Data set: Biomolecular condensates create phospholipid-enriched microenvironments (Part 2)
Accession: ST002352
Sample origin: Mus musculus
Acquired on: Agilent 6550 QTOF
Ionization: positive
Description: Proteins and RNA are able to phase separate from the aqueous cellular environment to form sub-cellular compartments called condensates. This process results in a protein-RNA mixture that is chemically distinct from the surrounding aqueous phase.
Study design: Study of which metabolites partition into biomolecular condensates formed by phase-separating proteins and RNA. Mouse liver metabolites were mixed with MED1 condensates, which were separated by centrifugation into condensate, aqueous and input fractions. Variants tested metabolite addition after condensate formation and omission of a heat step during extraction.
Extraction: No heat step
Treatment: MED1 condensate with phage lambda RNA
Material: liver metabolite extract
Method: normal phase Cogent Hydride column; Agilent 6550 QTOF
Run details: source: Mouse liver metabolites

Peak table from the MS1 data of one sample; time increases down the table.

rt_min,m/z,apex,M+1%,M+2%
1.45,408.3,1.6e4,-,-
1.47,274.2,3.0e4,-,-
1.47,149.1,2.0e4,-,-
1.47,207.1,1.7e4,-,-
1.49,380.3,3.3e4,-,-
1.49,123.1,2.1e4,-,-
1.50,109.1,3.6e4,-,-
1.50,266.2,3.4e4,-,-
1.50,547.5,2.7e4,-,-
1.52,333.2,3.5e4,-,-
1.52,212.2,3.5e4,-,-
1.52,105.1,2.8e4,-,-
1.52,188.1,2.3e4,-,-
1.52,281.2,1.9e4,-,-
1.52,253.2,1.8e4,-,-
1.52,251.2,1.6e4,-,-
1.52,667.6,1.6e4,-,-
1.52,372.3,1.4e4,-,-
1.52,446.2,1.4e4,-,-
1.52,135.1,1.4e4,-,-
1.54,325.3,2.9e4,-,-
1.54,392.3,1.9e4,-,-
1.54,332.2,1.4e4,-,-
1.54,260.2,1.1e4,-,-
1.55,153.1,2.3e4,-,-
1.55,414.3,2.2e4,-,-
1.55,191.2,1.5e4,-,-
1.55,125.1,1.5e4,-,-
1.55,442.4,1.3e4,-,-
1.55,202.1,9.7e3,-,-
1.57,243.1,2.3e4,-,-
1.57,329.2,2.1e4,-,-
1.57,433.3,2.1e4,-,-
1.57,238.2,2.1e4,-,-
1.57,267.2,2.0e4,-,-
1.57,251.2,1.8e4,-,-
1.57,384.3,1.8e4,-,-
1.57,259.2,1.8e4,-,-
1.57,268.1,1.8e4,-,-
1.57,332.3,1.7e4,-,-
1.57,305.3,1.7e4,-,-
1.57,721.6,1.6e4,-,-
1.57,332.1,1.5e4,-,-
1.57,290.2,1.5e4,-,-
1.57,723.7,1.5e4,-,-
1.57,345.1,1.2e4,-,-
1.58,278.2,3.2e4,-,-
1.58,239.2,2.9e4,-,-
1.58,429.4,2.8e4,47,-
1.58,303.2,2.7e4,-,-
1.58,270.2,2.5e4,-,-
1.58,737.6,2.5e4,-,-
1.58,237.2,2.3e4,-,-
1.58,328.3,2.2e4,-,-
1.58,295.2,2.1e4,-,-
1.58,155.1,2.0e4,-,-
1.58,111.1,2.0e4,-,-
1.58,279.2,2.0e4,-,-
1.58,383.3,2.0e4,-,-
1.58,351.2,2.0e4,-,-
1.58,253.2,1.9e4,-,-
1.58,316.2,1.7e4,-,-
1.58,426.4,1.7e4,-,-
1.58,246.2,1.7e4,-,-
1.58,115.1,1.6e4,-,-
1.58,151.1,1.5e4,-,-
1.58,235.2,1.5e4,-,-
1.58,171.1,1.4e4,-,-
1.58,267.2,1.4e4,-,-
1.58,119.1,1.3e4,-,-
1.58,398.3,1.3e4,-,-
1.58,288.2,1.3e4,-,-
1.58,165.1,1.2e4,-,-
1.58,323.2,1.2e4,-,-
1.58,739.7,1.1e4,-,-
1.58,171.1,9.9e3,-,-
1.58,169.1,9.8e3,-,-
1.60,428.4,3.4e4,-,-
1.60,508.5,3.0e4,-,-
1.60,342.3,2.9e4,-,-
1.60,223.2,2.8e4,-,-
1.60,294.2,2.7e4,-,-
1.60,137.1,2.3e4,-,-
1.60,179.1,2.2e4,-,-
1.60,363.3,2.1e4,-,-
1.60,383.3,2.1e4,-,-
1.60,388.3,2.1e4,-,-
1.60,276.2,2.0e4,-,-
1.60,450.4,1.9e4,-,-
1.60,397.3,1.9e4,-,-
1.60,139.1,1.8e4,-,-
1.60,292.2,1.8e4,-,-
1.60,243.2,1.7e4,-,-
1.60,225.2,1.7e4,-,-
1.60,397.3,1.6e4,-,-
1.60,414.4,1.6e4,-,-
1.60,287.2,1.6e4,-,-
1.60,416.3,1.6e4,-,-
1.60,753.6,1.6e4,-,-
1.60,263.2,1.5e4,-,-
1.60,122.1,1.5e4,-,-
1.60,273.2,1.5e4,-,-
1.60,259.2,1.4e4,-,-
1.60,318.2,1.4e4,-,-
1.60,427.4,1.4e4,-,-
1.60,185.1,1.3e4,-,-
1.60,309.2,1.3e4,-,-
1.60,232.2,1.2e4,-,-
1.60,309.2,1.2e4,-,-
1.60,426.4,1.2e4,-,-
1.60,318.2,1.1e4,-,-
1.60,295.3,1.1e4,-,-
1.60,101.1,1.1e4,-,-
1.62,384.0,3.1e4,-,-
1.62,347.2,2.9e4,-,-
1.62,213.2,2.8e4,-,-
1.62,415.3,2.5e4,-,-
1.62,400.3,1.8e4,-,-
1.62,141.1,1.7e4,-,-
1.62,284.2,1.5e4,-,-
1.62,139.1,1.5e4,-,-
1.62,287.2,1.5e4,-,-
1.62,177.1,1.2e4,-,-
1.62,343.2,1.2e4,-,-
1.64,452.4,3.0e4,-,-
1.64,536.4,2.8e4,-,-
1.64,832.3,1.4e4,-,-
1.64,419.1,1.2e4,-,-
1.65,197.2,2.4e4,-,-
1.65,655.3,2.3e4,-,-
1.65,169.1,2.2e4,-,-
1.65,595.5,2.0e4,-,-
1.65,270.2,1.8e4,-,-
1.65,861.3,1.8e4,-,-
1.65,721.5,1.6e4,-,-
1.65,403.3,1.6e4,-,-
1.65,179.1,1.6e4,-,-
1.65,419.2,1.6e4,-,-
1.65,453.4,1.6e4,-,-
1.65,282.2,1.4e4,-,-
1.65,238.2,1.1e4,-,-
1.67,314.3,3.3e4,-,-
1.67,502.3,3.1e4,-,-
1.67,425.4,3.1e4,-,-
1.67,183.1,2.3e4,-,-
1.67,383.4,2.2e4,-,-
1.67,359.3,2.2e4,-,-
1.67,357.3,2.0e4,-,-
1.67,637.3,1.8e4,-,-
1.67,396.4,1.5e4,-,-
1.67,611.5,1.5e4,-,-
1.67,381.4,1.5e4,-,-
1.67,399.4,1.3e4,-,-
1.67,592.2,1.2e4,-,-
1.67,161.1,1.2e4,-,-
1.69,496.4,3.1e4,-,-
1.69,300.2,2.4e4,-,-
1.69,423.4,2.3e4,-,-
1.69,288.2,2.0e4,-,-
1.69,473.3,1.7e4,-,-
1.69,397.4,1.6e4,-,-
1.69,416.3,1.5e4,-,-
1.69,302.2,1.3e4,-,-
1.70,381.3,2.9e4,-,-
1.70,230.2,2.9e4,-,-
1.70,496.3,2.7e4,-,-
1.70,625.5,2.6e4,-,-
1.70,597.5,2.3e4,-,-
1.70,399.3,2.1e4,-,-
1.70,274.2,1.9e4,-,-
1.70,286.2,1.5e4,-,-
1.70,475.3,1.4e4,-,-
1.72,473.3,2.2e4,-,-
1.75,315.3,2.4e4,-,-
1.75,329.2,1.8e4,-,-
1.77,700.6,3.5e4,-,-
1.80,251.2,1.6e4,-,-
1.80,203.1,1.4e4,-,-
1.85,931.2,2.5e4,-,-
1.85,118.1,2.3e4,-,-
1.85,129.1,1.6e4,-,-
1.87,644.5,3.3e4,-,-
1.87,722.5,3.2e4,-,-
1.87,100.1,2.2e4,-,-
1.87,142.1,2.2e4,-,-
1.92,145.1,3.1e4,-,-
1.92,343.3,2.2e4,-,-
1.93,329.3,2.7e4,-,-
1.93,304.1,2.0e4,-,-
1.93,156.1,1.8e4,-,-
1.95,315.2,3.2e4,-,-
1.95,273.2,1.9e4,-,-
1.97,369.3,2.7e4,-,-
1.97,281.2,1.7e4,-,-
1.98,300.3,2.4e4,-,-
1.98,167.1,2.4e4,-,-
1.98,328.3,2.3e4,-,-
1.98,253.2,2.1e4,-,-
1.98,628.5,2.1e4,-,-
1.98,637.3,1.7e4,-,-
1.98,887.6,1.6e4,-,-
2.00,329.3,3.2e4,-,-
2.00,371.3,2.6e4,-,-
2.00,199.1,2.6e4,-,-
2.00,342.1,2.2e4,-,-
2.00,357.3,2.1e4,-,-
2.00,265.2,1.5e4,-,-
2.02,287.2,2.8e4,-,-
2.02,253.2,2.3e4,-,-
2.02,383.4,2.2e4,-,-
2.02,197.1,2.2e4,-,-
2.02,384.3,1.7e4,-,-
2.03,276.2,2.3e4,-,-
2.03,318.2,1.9e4,-,-
2.06,343.3,2.8e4,-,-
2.06,374.3,2.7e4,-,-
2.06,342.2,2.5e4,-,-
2.06,300.3,2.5e4,-,-
2.06,259.2,2.2e4,-,-
2.06,239.2,2.0e4,-,-
2.06,185.1,1.7e4,-,-
2.06,788.6,1.7e4,-,-
2.06,397.4,1.7e4,-,-
2.06,232.2,1.6e4,-,-
2.08,301.2,3.5e4,-,-
2.08,243.2,2.8e4,-,-
2.08,371.3,2.7e4,-,-
2.08,328.3,2.5e4,-,-
2.08,273.2,2.4e4,-,-
2.08,254.2,1.9e4,-,-
2.10,367.3,1.9e4,-,-
2.10,169.1,1.8e4,-,-
2.12,570.5,3.3e4,-,-
2.12,344.3,2.6e4,-,-
2.12,381.3,1.9e4,-,-
2.12,288.2,1.9e4,-,-
2.12,197.2,1.6e4,-,-
2.12,411.4,1.6e4,-,-
2.12,414.4,1.5e4,-,-
2.13,314.3,2.8e4,-,-
2.13,316.2,2.5e4,-,-
2.13,245.2,2.4e4,-,-
2.13,416.2,2.2e4,-,-
2.13,225.2,2.0e4,-,-
2.15,199.1,3.1e4,-,-
2.15,360.3,2.7e4,-,-
2.15,358.3,2.5e4,-,-
2.15,111.0,2.0e4,-,-
2.16,332.2,2.3e4,-,-
2.16,301.2,2.2e4,-,-
2.16,302.2,2.2e4,-,-
2.16,274.2,1.9e4,-,-
2.16,215.1,1.9e4,-,-
2.18,237.1,3.1e4,-,-
2.18,245.2,2.8e4,-,-
2.18,225.1,2.6e4,-,-
2.18,287.2,2.0e4,-,-
2.18,416.3,1.6e4,-,-
2.18,185.2,1.5e4,-,-
2.20,114.1,3.4e4,-,-
2.20,311.3,3.1e4,-,-
2.20,330.3,3.0e4,-,-
2.20,346.3,2.7e4,-,-
2.20,249.1,1.6e4,-,-
2.21,314.3,2.5e4,-,-
2.21,328.3,2.5e4,-,-
2.21,146.1,2.3e4,-,-
2.23,357.3,2.4e4,-,-
2.25,860.7,3.0e4,49,-
2.26,202.1,3.1e4,-,-
2.26,400.3,1.7e4,-,-
2.28,113.0,2.3e4,-,-
2.28,218.1,1.4e4,-,-
2.30,153.1,1.5e4,-,-
2.35,251.2,1.9e4,-,-
2.40,185.1,1.6e4,-,-
2.40,177.1,1.5e4,-,-
2.41,259.2,1.8e4,-,-
2.43,136.1,2.4e4,-,-
2.50,111.0,2.7e4,-,-
2.51,658.5,3.5e4,-,-
2.54,475.3,1.6e4,-,-
2.56,902.2,2.2e4,-,-
2.64,904.7,2.8e4,-,-
2.64,329.3,2.4e4,-,-
2.64,272.2,1.7e4,-,-
2.66,759.4,3.1e4,-,-
2.68,86.1,2.6e4,-,-
2.69,198.1,2.4e4,-,-
2.69,215.1,2.0e4,-,-
2.69,274.2,2.0e4,-,-
2.69,316.2,1.9e4,-,-
2.71,260.2,2.6e4,-,-
2.71,790.6,2.4e4,-,-
2.71,259.2,2.0e4,-,-
2.71,183.1,1.9e4,-,-
2.73,315.2,3.5e4,-,-
2.73,216.2,3.0e4,-,-
2.73,273.2,2.4e4,-,-
2.73,332.2,2.0e4,-,-
2.73,97.1,2.0e4,-,-
2.73,239.2,2.0e4,-,-
2.73,109.1,1.8e4,-,-
2.73,655.3,1.7e4,-,-
2.74,246.2,2.8e4,-,-
2.74,199.1,2.8e4,-,-
2.74,371.3,2.5e4,-,-
2.74,232.2,2.2e4,-,-
2.74,251.2,2.0e4,-,-
2.74,318.2,1.8e4,-,-
2.76,253.2,2.2e4,-,-
2.76,253.2,2.1e4,-,-
2.78,637.3,1.7e4,-,-
2.79,702.5,2.7e4,-,-
2.79,237.2,2.2e4,-,-
2.79,316.2,2.1e4,-,-
2.79,267.2,1.9e4,-,-
2.79,388.3,1.9e4,-,-
2.79,169.1,1.8e4,-,-
2.79,288.2,1.7e4,-,-
2.81,151.1,2.5e4,-,-
2.81,276.2,2.2e4,-,-
2.81,211.2,2.0e4,-,-
2.81,272.2,1.9e4,-,-
2.81,200.1,1.9e4,-,-
2.81,383.3,1.9e4,-,-
2.81,339.3,1.8e4,-,-
2.83,329.3,2.8e4,-,-
2.83,369.3,2.4e4,-,-
2.83,199.2,2.4e4,-,-
2.83,167.1,2.4e4,-,-
2.83,197.1,2.0e4,-,-
2.83,225.2,2.0e4,-,-
2.84,301.2,3.4e4,-,-
2.84,315.3,3.3e4,-,-
2.84,287.2,3.0e4,-,-
2.84,258.2,1.9e4,-,-
2.84,416.2,1.9e4,-,-
2.84,259.2,1.9e4,-,-
2.84,185.1,1.9e4,-,-
2.84,202.1,1.8e4,-,-
2.84,356.3,1.8e4,-,-
2.84,353.3,1.6e4,-,-
2.86,199.1,2.8e4,-,-
2.86,342.3,2.2e4,-,-
2.88,273.2,2.1e4,-,-
2.92,432.2,2.5e4,-,-
2.92,358.3,2.1e4,-,-
2.94,383.3,2.0e4,-,-
2.96,153.1,2.1e4,-,-
2.98,385.3,1.6e4,-,-
2.99,367.3,1.5e4,-,-
3.02,329.3,2.9e4,-,-
3.02,333.1,2.7e4,-,-
3.06,948.7,2.2e4,-,-
3.07,834.6,1.6e4,-,-
3.09,697.3,1.7e4,-,-
3.12,931.2,3.1e4,-,-
3.14,746.6,2.4e4,-,-
3.14,345.1,1.7e4,-,-
3.22,165.1,1.8e4,-,-
3.22,860.7,1.7e4,-,-
3.24,177.1,1.6e4,-,-
3.31,266.1,1.9e4,-,-
3.31,260.2,1.7e4,-,-
3.32,603.3,1.7e4,-,-
3.34,139.1,3.3e4,-,-
3.35,372.3,1.6e4,-,-
3.40,301.2,2.6e4,-,-
3.40,199.2,2.0e4,-,-
3.40,369.3,2.0e4,-,-
3.49,246.2,1.7e4,-,-
3.54,153.0,3.4e4,-,-
3.70,129.1,2.7e4,-,-
3.72,603.3,3.0e4,-,-
3.79,906.2,2.7e4,-,-
3.80,538.2,2.4e4,-,-
3.90,332.1,3.5e4,-,-
3.95,346.1,3.5e4,-,-
4.00,192.1,3.4e4,-,-
4.20,177.1,3.1e4,-,-
4.43,609.1,2.4e4,-,-
4.61,213.2,2.7e4,-,-
4.61,342.0,2.7e4,-,-
4.63,284.1,3.0e4,-,-
4.66,299.2,2.4e4,-,-
4.68,333.1,2.7e4,-,-
4.70,255.2,3.5e4,-,-
4.76,353.2,2.7e4,-,-
4.78,285.2,2.6e4,-,-
4.78,297.3,2.5e4,-,-
4.78,931.2,2.3e4,-,-
4.79,227.2,3.3e4,-,-
4.79,269.2,3.1e4,-,-
4.79,313.3,2.7e4,-,-
4.79,299.3,2.7e4,-,-
4.79,283.3,2.5e4,-,-
4.81,61.0,3.2e4,-,-
4.84,121.1,2.5e4,-,-
4.84,654.3,2.2e4,-,-
